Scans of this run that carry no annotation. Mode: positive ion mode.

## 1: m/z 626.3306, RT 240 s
mz:623.0318 ab:1000
mz:273.1215 ab:718
mz:183.1285 ab:581
mz:301.1182 ab:426
mz:211.1257 ab:390
mz:624.0324 ab:219
mz:206.0372 ab:201
mz:398.1767 ab:128
mz:541.0063 ab:125
mz:326.1974 ab:110
mz:274.1248 ab:107
mz:188.0255 ab:106
mz:116.0426 ab:100
mz:70.0295 ab:99
mz:302.1203 ab:81
mz:229.1372 ab:78
mz:184.1316 ab:74
mz:622.0311 ab:61
mz:212.1297 ab:56
mz:559.0182 ab:53
mz:478.9881 ab:52
mz:540.0019 ab:50

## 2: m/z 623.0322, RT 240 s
mz:540.0038 ab:1000
mz:623.0316 ab:1000
mz:477.9857 ab:378
mz:558.0148 ab:328
mz:273.1207 ab:310
mz:183.1286 ab:268
mz:475.9901 ab:232
mz:393.9634 ab:212
mz:455.9833 ab:204
mz:301.1180 ab:183
mz:413.9716 ab:153
mz:211.1256 ab:145
mz:415.9658 ab:131
mz:331.9434 ab:116
mz:541.0067 ab:102
mz:351.9500 ab:72
mz:189.0671 ab:71
mz:398.1753 ab:68
mz:289.9305 ab:66
mz:206.0368 ab:62
mz:457.9778 ab:57
mz:188.0252 ab:53
mz:116.0429 ab:48
mz:353.9469 ab:45
mz:559.0162 ab:45
mz:70.0295 ab:44
mz:274.1238 ab:43
mz:373.9582 ab:42

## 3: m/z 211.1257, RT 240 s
mz:169.0537 ab:1000
mz:193.0558 ab:832
mz:154.0498 ab:429
mz:211.1249 ab:363
mz:138.1014 ab:314
mz:98.0286 ab:282
mz:70.0295 ab:196
mz:167.0381 ab:173
mz:114.0620 ab:139
mz:192.0482 ab:117
mz:183.1277 ab:105
mz:185.0505 ab:103
mz:140.0240 ab:96
mz:155.1315 ab:93
mz:115.0253 ab:93
mz:86.0639 ab:92
mz:170.0586 ab:73
mz:130.9748 ab:73
mz:168.0445 ab:69
mz:194.0596 ab:66
mz:92.9878 ab:49
mz:72.0084 ab:44
mz:142.0407 ab:43
mz:110.0284 ab:41

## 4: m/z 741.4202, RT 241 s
mz:283.0949 ab:1000
mz:380.1526 ab:996
mz:255.0980 ab:460
mz:493.2411 ab:259
mz:381.1552 ab:231
mz:284.0983 ab:179
mz:227.1007 ab:106
mz:465.2449 ab:104
mz:494.2444 ab:86
mz:256.1017 ab:79
mz:231.1544 ab:51
mz:606.3267 ab:42

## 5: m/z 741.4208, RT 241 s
mz:283.0952 ab:1000
mz:380.1529 ab:895
mz:255.0981 ab:521
mz:381.1555 ab:236
mz:493.2405 ab:227
mz:284.0985 ab:204
mz:227.1011 ab:108
mz:256.1020 ab:92
mz:465.2455 ab:86
mz:494.2437 ab:76
mz:231.1535 ab:52
mz:606.3256 ab:43

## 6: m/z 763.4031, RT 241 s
mz:763.4027 ab:1000
mz:463.2842 ab:198
mz:664.3312 ab:156
mz:745.3920 ab:96
mz:244.1129 ab:82
mz:189.0668 ab:63
mz:646.3237 ab:63
mz:464.2860 ab:63
mz:665.3390 ab:60
mz:746.3951 ab:54
mz:364.2142 ab:54
mz:618.3281 ab:41
mz:283.0963 ab:36
mz:171.0561 ab:30
mz:551.2463 ab:29
mz:229.1375 ab:29
mz:86.0636 ab:28
mz:647.3259 ab:27
mz:380.1536 ab:26
mz:255.0980 ab:26
mz:120.0521 ab:24
mz:533.2349 ab:23
mz:211.1255 ab:22
mz:717.3982 ab:21
mz:227.0855 ab:20
mz:381.1577 ab:20
mz:169.1120 ab:20
mz:493.2380 ab:20

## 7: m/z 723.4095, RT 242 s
mz:189.0669 ab:1000
mz:283.0951 ab:699
mz:380.1526 ab:492
mz:120.0531 ab:370
mz:255.0977 ab:363
mz:229.1366 ab:309
mz:129.0762 ab:227
mz:183.1272 ab:223
mz:171.0536 ab:215
mz:86.0633 ab:204
mz:370.1508 ab:195
mz:70.0291 ab:183
mz:284.1016 ab:182
mz:110.0411 ab:176
mz:342.1567 ab:166
mz:573.3412 ab:146
mz:257.0620 ab:145
mz:190.0672 ab:140
mz:86.0277 ab:134
mz:155.0566 ab:126
mz:136.0491 ab:123
mz:341.1683 ab:123
mz:143.0563 ab:122
mz:263.1227 ab:117
mz:381.1585 ab:116
mz:721.3786 ab:114
mz:493.2394 ab:114
mz:318.1372 ab:111

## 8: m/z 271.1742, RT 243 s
mz:271.1740 ab:1000
mz:130.9752 ab:180
mz:148.9875 ab:146
mz:166.9986 ab:52
mz:98.9451 ab:41
mz:176.9851 ab:37
mz:211.1288 ab:32
mz:123.0523 ab:31
mz:161.0879 ab:22
mz:194.9975 ab:22
mz:120.0523 ab:21

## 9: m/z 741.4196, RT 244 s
mz:229.1378 ab:1000
mz:283.0941 ab:642
mz:273.1214 ab:561
mz:380.1512 ab:520
mz:301.1189 ab:512
mz:263.1252 ab:377
mz:398.1730 ab:313
mz:255.0984 ab:292
mz:211.1252 ab:275
mz:183.1282 ab:266
mz:381.1544 ab:234
mz:120.0518 ab:221
mz:70.0288 ab:212
mz:86.0647 ab:200
mz:493.2395 ab:174
mz:230.1422 ab:154
mz:171.0552 ab:141
mz:360.1812 ab:138
mz:189.0671 ab:128
mz:127.0582 ab:125
mz:129.0746 ab:116
mz:302.1197 ab:110
mz:155.0579 ab:109
mz:284.1004 ab:106
mz:439.2846 ab:105
mz:227.0883 ab:105
mz:256.1041 ab:100
mz:511.2599 ab:95

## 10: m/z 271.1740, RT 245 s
mz:271.1734 ab:1000
mz:130.9754 ab:160
mz:148.9880 ab:119
mz:167.0005 ab:64
mz:98.9446 ab:36
mz:176.9862 ab:36
mz:211.1276 ab:29
mz:169.0772 ab:21
mz:195.1182 ab:20
mz:185.0569 ab:19
mz:130.0388 ab:19
mz:254.0833 ab:17

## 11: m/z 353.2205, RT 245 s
mz:353.2206 ab:1000
mz:203.0897 ab:210
mz:351.2032 ab:200
mz:193.0780 ab:166
mz:208.0938 ab:161
mz:259.1535 ab:134
mz:335.2126 ab:104
mz:235.1517 ab:77
mz:351.1741 ab:64
mz:130.9730 ab:60
mz:254.0995 ab:58
mz:188.0630 ab:56
mz:110.0419 ab:46
mz:120.0538 ab:45
mz:105.0391 ab:43
mz:148.9858 ab:41
mz:333.1907 ab:39
mz:143.0655 ab:38
mz:112.0089 ab:37
mz:260.1604 ab:36
mz:165.0340 ab:35
mz:175.0914 ab:35
mz:185.1105 ab:34
mz:175.0627 ab:34
mz:197.1086 ab:34
mz:157.0781 ab:32
mz:255.1087 ab:31
mz:129.0443 ab:29

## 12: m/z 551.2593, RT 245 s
mz:280.1317 ab:1000
mz:308.1278 ab:315
mz:281.1339 ab:213
mz:244.1134 ab:118
mz:309.1302 ab:73
mz:549.3735 ab:67
mz:185.0514 ab:62
mz:213.0473 ab:55
mz:147.0511 ab:51
mz:264.0999 ab:48
mz:183.1274 ab:40

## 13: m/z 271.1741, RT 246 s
mz:271.1744 ab:1000
mz:130.9753 ab:300
mz:148.9888 ab:230
mz:166.9992 ab:161
mz:176.9847 ab:103
mz:241.0828 ab:86
mz:98.9452 ab:70
mz:196.0552 ab:59
mz:194.9963 ab:54
mz:93.0367 ab:47
mz:195.0741 ab:41
mz:112.9628 ab:38
mz:170.0549 ab:37
mz:168.0587 ab:35
mz:269.1224 ab:35
mz:107.0566 ab:34
mz:195.1166 ab:34
mz:211.1244 ab:34

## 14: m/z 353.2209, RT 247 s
mz:353.2204 ab:1000
mz:351.2073 ab:127
mz:335.2063 ab:117
mz:254.1037 ab:91
mz:208.0954 ab:63
mz:203.0860 ab:59
mz:259.1584 ab:51
mz:223.0298 ab:49
mz:270.1710 ab:39
mz:148.9884 ab:34
mz:159.0956 ab:33
mz:185.1120 ab:33
mz:207.0934 ab:32
mz:277.2061 ab:32
mz:110.0440 ab:32
mz:70.0290 ab:32
mz:273.0860 ab:31
mz:107.0543 ab:30
mz:211.0286 ab:30
mz:116.0426 ab:27
mz:119.0584 ab:25
mz:215.0927 ab:24
mz:129.0758 ab:23
mz:336.2111 ab:23
mz:120.0542 ab:23
mz:235.1508 ab:22
mz:98.9444 ab:22
mz:261.0905 ab:21

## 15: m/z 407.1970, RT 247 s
mz:407.1974 ab:1000
mz:351.1316 ab:189
mz:352.1345 ab:27
mz:350.1226 ab:24
mz:405.2185 ab:22
mz:263.0670 ab:22
mz:197.1097 ab:14
mz:202.0255 ab:13
mz:129.0746 ab:12
mz:86.0620 ab:12
mz:211.1249 ab:12
mz:308.1118 ab:12
mz:405.2553 ab:12
mz:120.0536 ab:12
mz:166.9991 ab:9
mz:130.9723 ab:9
mz:112.9911 ab:9
mz:70.0294 ab:9
mz:226.1393 ab:8

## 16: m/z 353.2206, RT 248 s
mz:353.2204 ab:1000
mz:351.2043 ab:482
mz:335.2104 ab:94
mz:254.1023 ab:87
mz:148.9861 ab:85
mz:261.0935 ab:81
mz:110.0408 ab:81
mz:185.1118 ab:79
mz:130.9741 ab:76
mz:270.1700 ab:59
mz:208.0965 ab:58
mz:98.0308 ab:46
mz:157.1118 ab:46
mz:143.0583 ab:42
mz:159.0924 ab:42
mz:169.0521 ab:41
mz:203.0854 ab:41
mz:130.0411 ab:40
mz:183.1301 ab:38

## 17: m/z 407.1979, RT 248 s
mz:407.1969 ab:1000
mz:351.1336 ab:176
mz:405.2496 ab:51
mz:352.1356 ab:35
mz:120.0534 ab:34
mz:263.0679 ab:31
mz:211.1250 ab:31
mz:110.0416 ab:26
mz:405.2173 ab:26
mz:70.0294 ab:23
mz:197.1094 ab:23
mz:129.0762 ab:20
mz:350.1216 ab:17
mz:86.0642 ab:14
mz:369.1923 ab:13
mz:130.9753 ab:12
mz:226.1380 ab:12
mz:136.0499 ab:12
mz:273.1226 ab:11
mz:112.9932 ab:11
mz:308.1152 ab:11
mz:84.0455 ab:10
mz:181.0817 ab:10
mz:145.0741 ab:10
mz:202.0236 ab:10
mz:169.1120 ab:9
mz:148.9881 ab:9
mz:164.9582 ab:9

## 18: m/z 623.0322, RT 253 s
mz:540.0038 ab:1000
mz:623.0306 ab:968
mz:477.9852 ab:389
mz:558.0142 ab:302
mz:393.9638 ab:248
mz:475.9886 ab:217
mz:455.9825 ab:191
mz:413.9709 ab:152
mz:415.9659 ab:127
mz:331.9433 ab:124
mz:541.0065 ab:101
mz:289.9308 ab:77
mz:351.9506 ab:74
mz:457.9786 ab:70
mz:291.9265 ab:52
mz:329.9473 ab:47
mz:353.9457 ab:47
mz:287.9367 ab:43
mz:411.9747 ab:41
mz:395.9600 ab:40

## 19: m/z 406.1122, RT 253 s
mz:334.1236 ab:1000
mz:406.1113 ab:704
mz:362.1189 ab:334
mz:335.1275 ab:295
mz:361.1112 ab:142
mz:233.0540 ab:97
mz:363.1213 ab:92
mz:345.1161 ab:89
mz:388.1018 ab:79
mz:209.0520 ab:72
mz:333.1140 ab:71
mz:167.0515 ab:70
mz:360.1014 ab:62
mz:205.0585 ab:61
mz:206.0630 ab:57
mz:332.1078 ab:42

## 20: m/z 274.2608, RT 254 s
mz:274.2605 ab:1000
mz:256.2481 ab:246
mz:106.0558 ab:73
mz:130.9767 ab:48
mz:88.0435 ab:43
mz:148.9898 ab:42
mz:70.0285 ab:34
mz:230.2347 ab:28
mz:257.2558 ab:22
mz:102.0606 ab:21
mz:169.0798 ab:19
mz:212.2212 ab:18
mz:120.0540 ab:18
mz:117.0432 ab:17
mz:134.9633 ab:17
mz:231.2276 ab:17
mz:209.0161 ab:17

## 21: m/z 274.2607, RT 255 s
mz:274.2607 ab:1000
mz:256.2474 ab:230
mz:106.0565 ab:116
mz:88.0430 ab:93
mz:130.9743 ab:67
mz:91.0227 ab:35
mz:218.0876 ab:34
mz:257.2546 ab:33
mz:102.0594 ab:28
mz:160.0587 ab:28
mz:230.2317 ab:26
mz:117.0414 ab:23

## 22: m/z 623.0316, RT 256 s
mz:540.0040 ab:1000
mz:623.0320 ab:984
mz:477.9862 ab:338
mz:558.0144 ab:331
mz:475.9895 ab:216
mz:393.9631 ab:214
mz:455.9830 ab:176
mz:415.9655 ab:142
mz:413.9701 ab:130
mz:331.9431 ab:123
mz:541.0074 ab:100
mz:351.9508 ab:74
mz:457.9773 ab:70
mz:289.9297 ab:64
mz:353.9453 ab:50
mz:478.9843 ab:46
mz:395.9604 ab:46
mz:287.9350 ab:45
mz:333.9404 ab:44
mz:291.9269 ab:41
mz:269.9232 ab:40

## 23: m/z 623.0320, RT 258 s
mz:540.0036 ab:1000
mz:623.0317 ab:926
mz:477.9850 ab:371
mz:558.0151 ab:335
mz:475.9899 ab:208
mz:455.9831 ab:193
mz:393.9640 ab:187
mz:415.9661 ab:138
mz:413.9708 ab:122
mz:331.9440 ab:93
mz:541.0056 ab:91
mz:351.9516 ab:77
mz:457.9787 ab:67
mz:289.9298 ab:62
mz:353.9471 ab:51
mz:478.9846 ab:46
mz:290.9150 ab:42
mz:125.9637 ab:42

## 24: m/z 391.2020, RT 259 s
mz:391.2004 ab:1000
mz:389.2118 ab:511
mz:130.9739 ab:97
mz:197.1077 ab:89
mz:70.0294 ab:67
mz:148.9854 ab:64
mz:373.1787 ab:63
mz:86.0641 ab:53
mz:171.0417 ab:52
mz:333.2012 ab:49
mz:102.0616 ab:48
mz:149.1053 ab:44
mz:210.0465 ab:43
mz:117.0438 ab:40
mz:247.0672 ab:38
mz:177.1027 ab:37

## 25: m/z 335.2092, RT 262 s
mz:335.2091 ab:1000
mz:220.1159 ab:192
mz:333.1568 ab:177
mz:130.9765 ab:127
mz:333.1928 ab:121
mz:174.1072 ab:118
mz:145.0765 ab:93
mz:148.9912 ab:74
mz:317.2028 ab:69
mz:167.0036 ab:67
mz:86.0620 ab:66
mz:135.0883 ab:45
mz:120.0531 ab:44
mz:83.0157 ab:44
mz:333.2265 ab:42

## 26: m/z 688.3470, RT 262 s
mz:335.1404 ab:1000
mz:183.1281 ab:552
mz:363.1355 ab:524
mz:211.1259 ab:516
mz:268.0576 ab:336
mz:336.1445 ab:219
mz:326.1950 ab:181
mz:364.1399 ab:137
mz:460.1927 ab:123
mz:184.1312 ab:119
mz:70.0293 ab:99
mz:116.0422 ab:95
mz:212.1307 ab:94
mz:229.1370 ab:94
mz:120.0531 ab:63
mz:269.0612 ab:57
mz:461.1961 ab:52
mz:155.0596 ab:50
mz:244.1121 ab:46
mz:250.0444 ab:44

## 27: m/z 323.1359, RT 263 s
mz:323.1347 ab:1000
mz:251.1065 ab:159
mz:130.9747 ab:139
mz:148.9882 ab:98
mz:228.9555 ab:80
mz:246.9585 ab:65
mz:321.1924 ab:50
mz:167.0006 ab:44
mz:321.1569 ab:39

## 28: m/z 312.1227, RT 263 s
mz:185.0505 ab:1000
mz:266.1143 ab:616
mz:167.0378 ab:593
mz:213.0477 ab:272
mz:248.1034 ab:175
mz:186.0538 ab:134
mz:295.0480 ab:109
mz:267.1175 ab:72
mz:168.0416 ab:63
mz:195.0369 ab:60
mz:140.0242 ab:56
mz:298.0367 ab:53
mz:249.1064 ab:47
mz:148.9855 ab:46
mz:181.0536 ab:43

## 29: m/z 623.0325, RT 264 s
mz:540.0037 ab:1000
mz:623.0315 ab:917
mz:477.9845 ab:387
mz:558.0150 ab:324
mz:475.9896 ab:225
mz:393.9638 ab:217
mz:455.9829 ab:187
mz:413.9698 ab:150
mz:415.9660 ab:142
mz:331.9439 ab:105
mz:541.0058 ab:89
mz:289.9304 ab:85
mz:351.9509 ab:78
mz:457.9798 ab:58
mz:353.9452 ab:56
mz:290.9148 ab:51
mz:287.9330 ab:43
mz:333.9393 ab:42

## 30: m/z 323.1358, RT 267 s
mz:323.1355 ab:1000
mz:251.1103 ab:530
mz:130.9753 ab:259
mz:148.9882 ab:175
mz:167.0001 ab:148
mz:165.0690 ab:135
mz:252.1124 ab:103
mz:136.9053 ab:65
mz:109.0728 ab:61
mz:209.0407 ab:58
mz:205.0189 ab:57
mz:228.9541 ab:54
mz:115.0118 ab:53

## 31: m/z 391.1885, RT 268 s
mz:391.1897 ab:1000
mz:374.1829 ab:674
mz:359.1581 ab:399
mz:211.0602 ab:253
mz:335.1228 ab:195
mz:375.1862 ab:180
mz:360.1606 ab:107
mz:318.1184 ab:99
mz:303.0918 ab:71
mz:227.0550 ab:64
mz:389.2147 ab:63
mz:154.9919 ab:58
mz:212.0639 ab:44
mz:376.1843 ab:41
mz:148.9867 ab:40
mz:336.1282 ab:40
mz:195.0621 ab:33
mz:361.1627 ab:31
mz:129.0771 ab:29
mz:319.1252 ab:28

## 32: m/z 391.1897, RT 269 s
mz:391.1893 ab:1000
mz:374.1824 ab:596
mz:359.1597 ab:364
mz:375.1873 ab:221
mz:211.0605 ab:191
mz:335.1225 ab:183
mz:360.1623 ab:152
mz:318.1162 ab:79
mz:154.9921 ab:66
mz:336.1214 ab:66
mz:389.2125 ab:63
mz:130.9743 ab:51
mz:227.0538 ab:50
mz:120.0534 ab:50
mz:212.0623 ab:43
mz:209.0451 ab:37
mz:86.0633 ab:37
mz:148.9901 ab:37
mz:170.9872 ab:36
mz:195.0670 ab:33
mz:116.0412 ab:31
mz:195.0929 ab:27
mz:177.0695 ab:27
mz:361.1506 ab:27
mz:138.9960 ab:26
mz:319.1197 ab:26
mz:279.0557 ab:26
mz:195.0207 ab:25

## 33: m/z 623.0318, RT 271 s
mz:540.0037 ab:1000
mz:623.0313 ab:880
mz:477.9852 ab:364
mz:558.0140 ab:325
mz:393.9639 ab:231
mz:475.9905 ab:226
mz:455.9822 ab:195
mz:413.9712 ab:159
mz:415.9664 ab:135
mz:331.9450 ab:131
mz:351.9509 ab:91
mz:541.0063 ab:86
mz:457.9791 ab:64
mz:269.9224 ab:63
mz:289.9301 ab:62
mz:329.9482 ab:55
mz:373.9574 ab:53
mz:290.9149 ab:50
mz:353.9460 ab:49
mz:395.9592 ab:47
mz:287.9354 ab:46
mz:291.9257 ab:45
mz:125.9641 ab:44

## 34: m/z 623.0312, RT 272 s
mz:540.0035 ab:1000
mz:623.0309 ab:976
mz:477.9847 ab:368
mz:558.0140 ab:310
mz:475.9886 ab:239
mz:393.9635 ab:222
mz:455.9826 ab:183
mz:413.9704 ab:138
mz:415.9662 ab:133
mz:331.9428 ab:104
mz:541.0054 ab:90
mz:351.9512 ab:89
mz:289.9309 ab:70
mz:457.9770 ab:66
mz:353.9469 ab:48
mz:395.9601 ab:48
mz:329.9472 ab:43
mz:290.9145 ab:42

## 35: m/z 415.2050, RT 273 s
mz:119.0575 ab:1000
mz:135.0549 ab:132
mz:120.0607 ab:126
mz:107.0556 ab:118

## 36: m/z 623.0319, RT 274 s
mz:623.0314 ab:1000
mz:540.0036 ab:976
mz:477.9856 ab:358
mz:558.0151 ab:325
mz:393.9636 ab:219
mz:475.9903 ab:209
mz:455.9817 ab:172
mz:415.9649 ab:149
mz:413.9707 ab:117
mz:331.9431 ab:117
mz:541.0066 ab:99
mz:351.9507 ab:82
mz:457.9772 ab:72
mz:289.9302 ab:61
mz:353.9469 ab:46

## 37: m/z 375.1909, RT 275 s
mz:375.1905 ab:1000
mz:358.1873 ab:999
mz:343.1633 ab:695
mz:359.1905 ab:292
mz:211.0604 ab:196
mz:344.1667 ab:193
mz:319.1256 ab:114
mz:179.0314 ab:92
mz:302.1219 ab:74
mz:360.1884 ab:60
mz:195.0645 ab:50
mz:154.9925 ab:47

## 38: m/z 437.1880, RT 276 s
mz:397.1736 ab:1000
mz:437.1880 ab:430
mz:415.1842 ab:224
mz:398.1773 ab:190
mz:416.1899 ab:41

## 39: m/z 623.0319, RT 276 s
mz:540.0035 ab:1000
mz:623.0311 ab:926
mz:477.9853 ab:395
mz:558.0144 ab:338
mz:475.9893 ab:197
mz:393.9630 ab:194
mz:455.9833 ab:190
mz:331.9443 ab:133
mz:413.9705 ab:132
mz:415.9667 ab:120
mz:541.0076 ab:103
mz:351.9513 ab:82
mz:457.9778 ab:70
mz:289.9316 ab:50
mz:353.9456 ab:46

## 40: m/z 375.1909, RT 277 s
mz:375.1908 ab:1000
mz:358.1875 ab:957
mz:343.1634 ab:622
mz:359.1906 ab:286
mz:211.0603 ab:200
mz:344.1660 ab:171
mz:319.1252 ab:120
mz:179.0314 ab:84
mz:302.1222 ab:70
mz:360.1881 ab:63
mz:195.0642 ab:46
mz:154.9926 ab:45
mz:345.1636 ab:42

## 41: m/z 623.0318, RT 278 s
mz:623.0317 ab:1000
mz:540.0038 ab:994
mz:477.9853 ab:371
mz:558.0143 ab:325
mz:393.9634 ab:208
mz:455.9833 ab:204
mz:475.9896 ab:201
mz:415.9664 ab:134
mz:413.9686 ab:128
mz:331.9435 ab:121
mz:541.0078 ab:100
mz:351.9497 ab:83
mz:289.9310 ab:75
mz:457.9765 ab:71
mz:373.9563 ab:53
mz:125.9645 ab:50
mz:395.9593 ab:47
mz:287.9356 ab:40
mz:353.9472 ab:40

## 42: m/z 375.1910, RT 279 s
mz:358.1873 ab:1000
mz:375.1903 ab:889
mz:343.1632 ab:718
mz:359.1910 ab:276
mz:344.1665 ab:208
mz:211.0602 ab:190
mz:319.1249 ab:112
mz:179.0315 ab:88
mz:302.1219 ab:86
mz:360.1871 ab:62
mz:154.9928 ab:59
mz:195.0644 ab:52
mz:345.1644 ab:41

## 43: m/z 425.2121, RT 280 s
mz:266.1150 ab:1000
mz:267.1172 ab:249
mz:185.0495 ab:196
mz:130.9754 ab:147
mz:213.0475 ab:111
mz:280.1308 ab:102
mz:148.9883 ab:101
mz:248.1032 ab:100
mz:167.0370 ab:68
mz:167.0030 ab:46
mz:186.0524 ab:43

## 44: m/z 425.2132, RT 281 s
mz:266.1144 ab:1000
mz:185.0507 ab:249
mz:130.9750 ab:243
mz:267.1175 ab:230
mz:213.0482 ab:194
mz:148.9866 ab:180
mz:248.1018 ab:179
mz:280.1307 ab:178
mz:167.0375 ab:114
mz:166.9994 ab:64
mz:281.1360 ab:53
mz:98.9448 ab:52
mz:195.0373 ab:48
mz:294.1077 ab:45
mz:186.0533 ab:41
mz:112.9630 ab:40

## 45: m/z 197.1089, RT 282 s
mz:154.0496 ab:1000
mz:98.0287 ab:548
mz:197.1084 ab:482
mz:70.0295 ab:448
mz:169.1113 ab:373
mz:124.0851 ab:346
mz:72.0456 ab:206
mz:141.1140 ab:201
mz:100.0452 ab:180
mz:153.0414 ab:174
mz:155.0568 ab:79
mz:125.0464 ab:57
mz:137.0459 ab:48
mz:91.0200 ab:45
mz:152.0828 ab:45

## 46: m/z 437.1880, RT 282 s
mz:437.1876 ab:1000
mz:229.1397 ab:165
mz:397.1743 ab:102
mz:303.1067 ab:94
mz:435.2689 ab:93
mz:408.0900 ab:93
mz:110.0431 ab:65
mz:390.0817 ab:65
mz:312.2413 ab:65
mz:313.2481 ab:56
mz:226.1419 ab:47
mz:120.0510 ab:43
mz:326.1996 ab:42
mz:148.9897 ab:42
mz:129.0733 ab:39
mz:362.0875 ab:37
mz:183.1303 ab:35
mz:201.1469 ab:34
mz:230.1404 ab:33

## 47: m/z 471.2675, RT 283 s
mz:299.2453 ab:1000
mz:300.2477 ab:206
mz:469.1953 ab:117
mz:243.2158 ab:88
mz:130.9746 ab:80
mz:154.9864 ab:77
mz:148.9864 ab:51
mz:223.0316 ab:43
mz:129.0755 ab:42
mz:301.2543 ab:41

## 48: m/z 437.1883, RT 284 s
mz:437.1864 ab:1000
mz:303.1074 ab:146
mz:312.2452 ab:118
mz:229.1391 ab:101
mz:120.0523 ab:96
mz:435.2660 ab:83
mz:130.9765 ab:79
mz:408.0843 ab:69
mz:148.9887 ab:68
mz:390.0767 ab:56
mz:110.0414 ab:52
mz:183.1296 ab:47
mz:326.1946 ab:47
mz:150.9846 ab:44
mz:70.0309 ab:43
mz:129.0748 ab:38
mz:254.1318 ab:38
mz:245.1061 ab:37
mz:226.1354 ab:35
mz:434.2871 ab:35
mz:109.0736 ab:34
mz:266.2335 ab:34
mz:166.9997 ab:33
mz:246.9798 ab:33
mz:377.1808 ab:33
mz:154.9844 ab:31
mz:349.1545 ab:30
mz:197.0746 ab:30

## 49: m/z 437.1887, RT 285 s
mz:437.1872 ab:1000
mz:70.0293 ab:208
mz:229.1368 ab:177
mz:303.1080 ab:122
mz:183.1283 ab:115
mz:129.0759 ab:99
mz:110.0419 ab:89
mz:148.9886 ab:70
mz:266.2345 ab:68
mz:435.2655 ab:62
mz:130.9745 ab:61
mz:84.0469 ab:58
mz:312.2380 ab:50
mz:157.9872 ab:48
mz:217.1106 ab:45
mz:210.1626 ab:44
mz:319.0849 ab:42
mz:226.1375 ab:41

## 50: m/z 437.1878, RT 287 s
mz:437.1875 ab:1000
mz:229.1396 ab:270
mz:435.2619 ab:211
mz:280.1341 ab:175
mz:211.1263 ab:119
mz:129.0748 ab:114
mz:86.0636 ab:108
mz:70.0308 ab:107
mz:183.1300 ab:107
mz:130.9745 ab:89
mz:371.2076 ab:69
mz:110.0424 ab:64
mz:434.2818 ab:63
mz:303.1101 ab:57
mz:326.2011 ab:55
mz:365.2052 ab:54
mz:191.0023 ab:51
mz:205.0197 ab:51
mz:397.1783 ab:50

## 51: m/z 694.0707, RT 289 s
mz:120.0527 ab:1000
mz:86.0637 ab:436
mz:523.4719 ab:420
mz:422.1339 ab:401
mz:129.0749 ab:344
mz:342.1959 ab:270
mz:622.3577 ab:204
mz:452.2464 ab:167
mz:204.1163 ab:156
mz:694.0737 ab:156
mz:394.1378 ab:138
mz:275.0566 ab:131
mz:305.1719 ab:130
mz:103.0250 ab:120
mz:535.2144 ab:119
mz:199.1605 ab:116
mz:121.0547 ab:112
mz:509.2155 ab:103
mz:423.1408 ab:100
mz:130.0609 ab:89
mz:427.2832 ab:89
mz:261.1419 ab:88
mz:524.4714 ab:86
mz:147.0848 ab:85
mz:622.0319 ab:84
mz:157.0737 ab:82
mz:658.9444 ab:79
mz:160.0195 ab:77

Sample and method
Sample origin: Micrococcus sp.
MS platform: impact HD
Run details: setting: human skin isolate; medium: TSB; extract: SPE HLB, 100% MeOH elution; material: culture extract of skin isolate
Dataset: Human Skin Microbiome Isolates
